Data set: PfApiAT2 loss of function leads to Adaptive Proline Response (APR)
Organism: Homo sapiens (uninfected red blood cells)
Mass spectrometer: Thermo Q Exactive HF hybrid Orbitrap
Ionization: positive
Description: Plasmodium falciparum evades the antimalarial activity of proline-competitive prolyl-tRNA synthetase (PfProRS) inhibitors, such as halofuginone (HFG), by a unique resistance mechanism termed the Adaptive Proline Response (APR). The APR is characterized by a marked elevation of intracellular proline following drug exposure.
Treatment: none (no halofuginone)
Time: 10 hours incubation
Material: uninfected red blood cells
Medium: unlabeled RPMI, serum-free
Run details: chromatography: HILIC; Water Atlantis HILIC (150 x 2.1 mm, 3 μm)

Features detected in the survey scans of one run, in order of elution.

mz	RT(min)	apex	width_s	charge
145.954	8.63	3.3e5	14	-
271.166	8.63	2.0e5	13	-
243.170	8.65	4.3e5	4	1
214.079	8.66	3.2e5	15	-
128.019	8.66	8.6e5	2	-
214.100	8.67	3.3e5	19	-
104.071	8.69	1.7e6	4	1
123.081	8.70	8.1e5	21	-
186.230	8.70	6.4e5	20	-
288.289	8.70	4.0e5	19	-
181.988	8.70	3.1e5	22	-
230.140	8.70	2.5e5	17	-
200.201	8.70	2.3e5	17	-
185.115	8.70	2.2e5	15	-
146.154	8.70	2.1e5	20	-
129.102	8.70	2.1e5	5	-
146.980	8.71	1.0e6	4	-
440.138	8.71	5.8e5	8	2
129.066	8.72	1.3e6	2	-
129.022	8.72	1.1e6	4	-
121.966	8.72	3.1e5	9	-
111.010	8.72	1.1e6	2	-
147.076	8.72	4.6e5	18	-
203.147	8.72	3.1e5	5	-
186.215	8.73	5.6e5	10	-
82.537	8.73	1.0e6	6	-
223.989	8.73	8.4e5	3	1
103.956	8.73	3.5e5	8	-
123.041	8.74	4.3e5	5	-
75.100	8.74	4.0e5	29	-
116.071	8.74	3.9e5	7	-
291.976	8.74	2.8e5	5	-
265.015	8.74	1.8e6	4	1
192.062	8.74	1.7e6	5	1
94.045	8.74	1.0e6	5	-
268.960	8.74	5.1e5	4	-
246.133	8.74	4.0e5	4	-
179.990	8.74	3.8e5	7	-
170.046	8.74	3.4e5	3	-
102.128	8.75	6.4e5	25	-
100.024	8.75	3.9e5	5	-
195.123	8.75	2.0e5	15	-
146.030	8.75	1.1e6	6	1
82.014	8.75	7.5e5	6	-
83.060	8.75	6.7e5	33	-
218.983	8.75	2.8e5	2	-
91.542	8.75	2.1e5	4	-
216.096	8.75	2.0e5	3	-
112.006	8.76	1.5e6	4	1
85.028	8.76	3.9e5	2	-
146.980	8.76	9.5e5	21	-
214.080	8.76	3.2e5	12	-
168.113	8.77	5.0e5	4	-
186.213	8.77	5.7e5	17	-
203.007	8.77	5.5e5	5	-
239.016	8.77	2.4e5	6	-
205.120	8.78	1.6e6	4	-
85.028	8.78	1.1e6	2	-
100.111	8.78	1.9e5	2	-
186.149	8.79	1.0e6	5	-
242.078	8.80	1.3e6	5	-
140.961	8.80	3.7e5	22	-
183.005	8.80	3.6e5	3	-
141.000	8.80	1.8e6	67	-
85.027	8.81	5.8e5	2	-
205.135	8.81	4.3e5	2	-
100.111	8.81	3.2e5	3	-
227.108	8.81	3.1e5	4	-
166.053	8.81	2.0e5	7	-
167.031	8.81	1.0e6	3	-
429.220	8.82	6.7e5	2	1
407.238	8.82	1.1e6	2	1
144.102	8.82	6.6e5	4	-
204.456	8.82	5.2e5	5	-
214.143	8.82	3.4e5	5	-
203.793	8.83	5.7e5	5	-
102.091	8.83	4.2e5	2	-
205.116	8.83	4.0e5	4	-
396.261	8.83	2.0e5	8	-
216.096	8.84	3.4e5	2	-
214.078	8.86	3.1e5	5	-
200.201	8.86	2.3e5	4	-
142.948	8.86	2.0e5	7	-
118.086	8.87	1.8e6	2	-
186.230	8.87	4.9e5	6	-
186.215	8.87	4.9e5	2	-
87.044	8.87	2.9e5	1	-
230.113	8.88	5.8e5	3	-
214.100	8.88	3.4e5	7	-
236.071	8.88	2.0e5	2	-
353.219	8.89	7.4e5	7	-
230.140	8.89	2.3e5	16	-
186.213	8.89	5.0e5	7	-
146.319	8.89	2.1e5	2	-
124.087	8.90	1.6e6	16	-
87.044	8.91	5.7e5	3	-
146.319	8.91	3.0e5	3	-
168.099	8.91	2.7e5	4	-
257.977	8.91	2.0e5	5	-
102.034	8.93	4.2e5	3	-
